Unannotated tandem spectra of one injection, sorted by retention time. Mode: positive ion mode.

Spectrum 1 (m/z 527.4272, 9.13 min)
moz:94.0772 | height:5; moz:123.1211 | height:5; moz:137.1014 | height:5; moz:215.1455 | height:5; moz:237.1679 | height:5; moz:253.2168 | height:9
moz:271.2300 | height:9; moz:275.1602 | height:6; moz:492.5443 | height:7; moz:524.8604 | height:5; moz:525.4077 | height:13; moz:525.5649 | height:5
moz:525.6125 | height:5; moz:527.4268 | height:100

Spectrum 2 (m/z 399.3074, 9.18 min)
moz:111.1152 | height:5; moz:121.1023 | height:5; moz:150.1309 | height:5; moz:159.1213 | height:6; moz:161.1308 | height:6; moz:185.0123 | height:5
moz:207.2089 | height:6; moz:231.2022 | height:5; moz:246.0837 | height:5; moz:256.1394 | height:5; moz:272.1120 | height:5; moz:397.3395 | height:5
moz:397.3858 | height:11; moz:399.3090 | height:100

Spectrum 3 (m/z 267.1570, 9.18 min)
moz:87.0406 | height:11; moz:101.0596 | height:8; moz:127.1062 | height:9; moz:167.1089 | height:7; moz:172.0981 | height:7; moz:186.1125 | height:15
moz:204.1504 | height:7; moz:222.2015 | height:7; moz:231.1357 | height:11; moz:249.1485 | height:10; moz:250.1328 | height:7; moz:251.1683 | height:8
moz:265.1358 | height:7; moz:267.1562 | height:100

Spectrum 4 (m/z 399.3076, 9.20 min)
moz:85.1039 | height:6; moz:143.0116 | height:6; moz:157.0913 | height:5; moz:173.0878 | height:6; moz:179.1773 | height:9; moz:215.1767 | height:8
moz:229.2052 | height:5; moz:247.2514 | height:6; moz:255.2079 | height:5; moz:299.1594 | height:8; moz:365.3849 | height:5; moz:397.3484 | height:5
moz:397.3803 | height:7; moz:399.3087 | height:100

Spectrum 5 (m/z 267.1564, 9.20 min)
moz:87.0426 | height:6; moz:88.0469 | height:6; moz:101.0595 | height:8; moz:127.0748 | height:6; moz:151.1141 | height:8; moz:172.0967 | height:17
moz:186.1111 | height:27; moz:187.1105 | height:7; moz:210.1189 | height:6; moz:249.1538 | height:9; moz:250.1528 | height:6; moz:251.1745 | height:10
moz:265.1389 | height:12; moz:267.1555 | height:100

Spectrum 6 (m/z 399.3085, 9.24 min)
moz:95.0847 | height:5; moz:107.0850 | height:6; moz:109.1041 | height:6; moz:123.1174 | height:6; moz:135.1231 | height:7; moz:161.1339 | height:10
moz:203.1857 | height:7; moz:243.2115 | height:7; moz:264.2688 | height:6; moz:290.3026 | height:5; moz:380.3004 | height:7; moz:381.2526 | height:7
moz:397.2900 | height:6; moz:399.3072 | height:100

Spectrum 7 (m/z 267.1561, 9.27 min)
moz:101.0584 | height:8; moz:126.0950 | height:9; moz:138.1300 | height:7; moz:170.0773 | height:7; moz:172.0987 | height:24; moz:183.1052 | height:8
moz:186.1146 | height:13; moz:187.1151 | height:10; moz:207.0922 | height:7; moz:222.1271 | height:8; moz:235.0479 | height:8; moz:249.1461 | height:11
moz:251.1711 | height:9; moz:267.1573 | height:100

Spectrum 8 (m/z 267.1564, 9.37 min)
moz:87.0425 | height:8; moz:101.0556 | height:12; moz:171.1162 | height:9; moz:172.0971 | height:6; moz:173.0932 | height:9; moz:186.1115 | height:18
moz:191.1139 | height:10; moz:194.0789 | height:11; moz:208.0922 | height:7; moz:223.1330 | height:7; moz:231.1781 | height:8; moz:249.1402 | height:14
moz:265.1471 | height:9; moz:267.1567 | height:100

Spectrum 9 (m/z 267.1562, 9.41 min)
moz:88.0450 | height:8; moz:95.0459 | height:8; moz:101.0614 | height:6; moz:172.0971 | height:34; moz:173.0983 | height:7; moz:179.1081 | height:7
moz:186.1117 | height:18; moz:187.1109 | height:6; moz:208.0920 | height:8; moz:223.1180 | height:7; moz:249.1418 | height:11; moz:251.1965 | height:6
moz:265.1558 | height:7; moz:267.1571 | height:100

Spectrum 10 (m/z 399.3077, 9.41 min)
moz:163.1083 | height:3; moz:199.0733 | height:3; moz:219.1004 | height:3; moz:221.1505 | height:3; moz:253.0558 | height:3; moz:254.0942 | height:3
moz:302.2518 | height:2; moz:328.2982 | height:2; moz:397.1917 | height:3; moz:397.2592 | height:4; moz:397.2918 | height:3; moz:397.3318 | height:4
moz:397.3859 | height:4; moz:399.3075 | height:100

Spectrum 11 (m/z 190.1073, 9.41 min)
moz:87.0387 | height:15; moz:88.0432 | height:20; moz:130.0858 | height:65; moz:131.0839 | height:12; moz:132.0794 | height:20; moz:134.0689 | height:17
moz:137.1062 | height:20; moz:146.0902 | height:21; moz:148.0910 | height:19; moz:149.1045 | height:14; moz:160.0442 | height:43; moz:162.1297 | height:16
moz:163.0804 | height:18; moz:190.1050 | height:100

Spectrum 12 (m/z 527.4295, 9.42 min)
moz:141.1654 | height:3; moz:193.1544 | height:3; moz:210.1159 | height:3; moz:233.1196 | height:3; moz:271.2859 | height:3; moz:299.2577 | height:3
moz:471.3336 | height:3; moz:492.5469 | height:7; moz:493.5573 | height:5; moz:510.4862 | height:3; moz:524.5466 | height:3; moz:524.6066 | height:3
moz:525.4091 | height:8; moz:527.4276 | height:100

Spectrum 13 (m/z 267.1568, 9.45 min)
moz:86.0639 | height:9; moz:87.0452 | height:12; moz:101.0598 | height:19; moz:141.1299 | height:8; moz:167.1086 | height:10; moz:172.0957 | height:11
moz:186.1100 | height:58; moz:187.1138 | height:7; moz:194.0990 | height:10; moz:200.1279 | height:8; moz:209.1141 | height:19; moz:219.1239 | height:8
moz:228.0507 | height:11; moz:267.1577 | height:100

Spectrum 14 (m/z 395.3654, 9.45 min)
moz:86.1026 | height:12; moz:105.0703 | height:11; moz:133.0893 | height:25; moz:134.1071 | height:12; moz:195.1502 | height:11; moz:213.1705 | height:13
moz:242.1973 | height:12; moz:256.2197 | height:15; moz:276.2794 | height:14; moz:377.3269 | height:21; moz:379.3098 | height:15; moz:393.3049 | height:11
moz:393.3297 | height:18; moz:395.3678 | height:100

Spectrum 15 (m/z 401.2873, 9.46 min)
moz:166.1078 | height:6; moz:199.0718 | height:4; moz:232.8918 | height:4; moz:260.1190 | height:4; moz:273.1120 | height:7; moz:289.1450 | height:4
moz:296.2914 | height:4; moz:299.1675 | height:4; moz:355.0911 | height:5; moz:355.2372 | height:5; moz:382.3205 | height:8; moz:399.3063 | height:78
moz:399.3645 | height:5; moz:401.2886 | height:100

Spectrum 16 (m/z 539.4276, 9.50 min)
moz:175.1286 | height:2; moz:225.1119 | height:3; moz:284.2940 | height:3; moz:298.3477 | height:2; moz:299.2691 | height:3; moz:307.1482 | height:3
moz:312.3245 | height:4; moz:339.2537 | height:3; moz:536.4363 | height:3; moz:536.5754 | height:46; moz:536.8616 | height:3; moz:537.4098 | height:12
moz:537.5808 | height:31; moz:539.4272 | height:100

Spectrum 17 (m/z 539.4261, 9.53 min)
moz:111.0794 | height:3; moz:170.1109 | height:3; moz:213.1873 | height:3; moz:268.2800 | height:3; moz:270.3136 | height:7; moz:285.3004 | height:3
moz:298.3429 | height:4; moz:312.3271 | height:3; moz:339.2503 | height:6; moz:536.4882 | height:3; moz:536.5764 | height:47; moz:537.4248 | height:8
moz:537.5779 | height:28; moz:539.4268 | height:100

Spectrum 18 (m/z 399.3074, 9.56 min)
moz:101.0993 | height:4; moz:153.1615 | height:3; moz:192.1069 | height:5; moz:199.0708 | height:3; moz:231.2169 | height:4; moz:232.1247 | height:4
moz:240.1532 | height:5; moz:257.1932 | height:4; moz:267.1559 | height:4; moz:339.2520 | height:3; moz:397.2984 | height:3; moz:397.3281 | height:10
moz:397.4250 | height:4; moz:399.3069 | height:100

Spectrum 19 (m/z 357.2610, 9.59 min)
moz:99.0429 | height:2; moz:111.0647 | height:2; moz:112.0959 | height:2; moz:114.1257 | height:2; moz:139.0708 | height:2; moz:155.0421 | height:3
moz:170.1135 | height:2; moz:215.1134 | height:2; moz:248.1428 | height:2; moz:296.1441 | height:2; moz:355.1396 | height:2; moz:355.2296 | height:2
moz:355.2838 | height:16; moz:357.2621 | height:100

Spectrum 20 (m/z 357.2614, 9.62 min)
moz:125.0858 | height:3; moz:130.0821 | height:2; moz:131.9709 | height:2; moz:163.1109 | height:2; moz:176.1010 | height:1; moz:249.1494 | height:2
moz:265.1842 | height:2; moz:297.1443 | height:2; moz:307.1938 | height:3; moz:355.1951 | height:2; moz:355.2381 | height:3; moz:355.2824 | height:17
moz:355.3724 | height:2; moz:357.2613 | height:100

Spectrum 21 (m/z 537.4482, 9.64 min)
moz:101.0994 | height:4; moz:138.1090 | height:3; moz:191.1082 | height:3; moz:239.2472 | height:3; moz:283.1844 | height:6; moz:299.3496 | height:3
moz:311.2183 | height:36; moz:312.2216 | height:6; moz:365.1493 | height:3; moz:496.2969 | height:4; moz:500.4067 | height:3; moz:534.4417 | height:4
moz:535.4434 | height:4; moz:537.4482 | height:100

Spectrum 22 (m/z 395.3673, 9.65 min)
moz:111.1242 | height:22; moz:121.1044 | height:21; moz:133.1015 | height:20; moz:145.0987 | height:27; moz:147.1155 | height:31; moz:149.1262 | height:20
moz:159.1163 | height:31; moz:213.1608 | height:22; moz:241.1934 | height:29; moz:331.1899 | height:21; moz:377.3304 | height:43; moz:378.3233 | height:26
moz:393.2247 | height:21; moz:395.3686 | height:100

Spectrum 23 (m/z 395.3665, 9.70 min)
moz:89.0646 | height:22; moz:95.0865 | height:18; moz:117.0693 | height:19; moz:131.0883 | height:40; moz:133.1037 | height:39; moz:134.0941 | height:29
moz:173.1321 | height:20; moz:175.1470 | height:18; moz:189.1698 | height:19; moz:241.2112 | height:20; moz:379.3139 | height:30; moz:393.2147 | height:26
moz:393.2652 | height:18; moz:395.3656 | height:100

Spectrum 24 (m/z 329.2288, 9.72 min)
moz:84.9077 | height:12; moz:112.0791 | height:14; moz:131.0839 | height:9; moz:158.9707 | height:13; moz:201.0854 | height:9; moz:263.0387 | height:12
moz:269.2660 | height:10; moz:271.1614 | height:13; moz:289.1653 | height:11; moz:309.2110 | height:12; moz:311.0912 | height:10; moz:327.2101 | height:13
moz:327.2506 | height:11; moz:329.2288 | height:100

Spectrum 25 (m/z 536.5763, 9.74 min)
moz:123.1172 | height:4; moz:191.1303 | height:5; moz:198.2258 | height:4; moz:239.2377 | height:8; moz:270.3087 | height:6; moz:284.3312 | height:6
moz:291.1603 | height:4; moz:299.3570 | height:5; moz:312.3199 | height:4; moz:439.9306 | height:4; moz:529.5034 | height:4; moz:534.3666 | height:5
moz:534.4095 | height:9; moz:536.5751 | height:100

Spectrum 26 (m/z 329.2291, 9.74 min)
moz:91.0514 | height:10; moz:125.0902 | height:11; moz:139.0898 | height:10; moz:181.1227 | height:13; moz:189.0690 | height:8; moz:240.2606 | height:10
moz:259.1102 | height:8; moz:266.1434 | height:7; moz:269.1455 | height:15; moz:289.1487 | height:10; moz:325.6919 | height:6; moz:327.2176 | height:13
moz:327.2450 | height:21; moz:329.2306 | height:100

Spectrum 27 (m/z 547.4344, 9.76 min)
moz:83.0494 | height:7; moz:89.0610 | height:7; moz:157.1188 | height:9; moz:185.1529 | height:10; moz:227.1991 | height:12; moz:235.1326 | height:15
moz:253.2154 | height:8; moz:269.2662 | height:8; moz:313.2341 | height:7; moz:381.1944 | height:7; moz:399.2510 | height:9; moz:545.4102 | height:20
moz:545.5853 | height:7; moz:547.4335 | height:100

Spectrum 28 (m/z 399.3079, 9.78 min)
moz:106.0216 | height:4; moz:133.0833 | height:4; moz:135.1185 | height:5; moz:145.1235 | height:4; moz:199.0861 | height:4; moz:228.2222 | height:4
moz:248.1652 | height:4; moz:334.1928 | height:4; moz:380.3022 | height:5; moz:397.2119 | height:4; moz:397.2890 | height:7; moz:397.3407 | height:14
moz:397.4338 | height:5; moz:399.3091 | height:100

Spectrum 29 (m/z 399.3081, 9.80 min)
moz:141.0711 | height:2; moz:167.1089 | height:3; moz:172.0981 | height:3; moz:175.1105 | height:3; moz:254.1071 | height:3; moz:286.0806 | height:3
moz:299.1596 | height:3; moz:325.0967 | height:3; moz:345.2811 | height:2; moz:354.1631 | height:2; moz:397.3054 | height:3; moz:397.3520 | height:10
moz:397.3887 | height:5; moz:399.3076 | height:100

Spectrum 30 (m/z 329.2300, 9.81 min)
moz:91.0495 | height:8; moz:101.0695 | height:9; moz:125.0925 | height:10; moz:158.9609 | height:6; moz:162.1045 | height:7; moz:167.0960 | height:10
moz:171.0902 | height:9; moz:184.1103 | height:10; moz:244.1570 | height:7; moz:258.2182 | height:8; moz:286.2858 | height:7; moz:295.1874 | height:9
moz:327.2511 | height:17; moz:329.2305 | height:100

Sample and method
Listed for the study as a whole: Homo sapiens, environmental samples
MS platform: maXis
Preparation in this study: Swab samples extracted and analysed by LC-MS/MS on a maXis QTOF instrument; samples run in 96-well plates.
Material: house floor surface
Project: Amazon skin and environmental samples
Keywords: Amazon, skin, environment
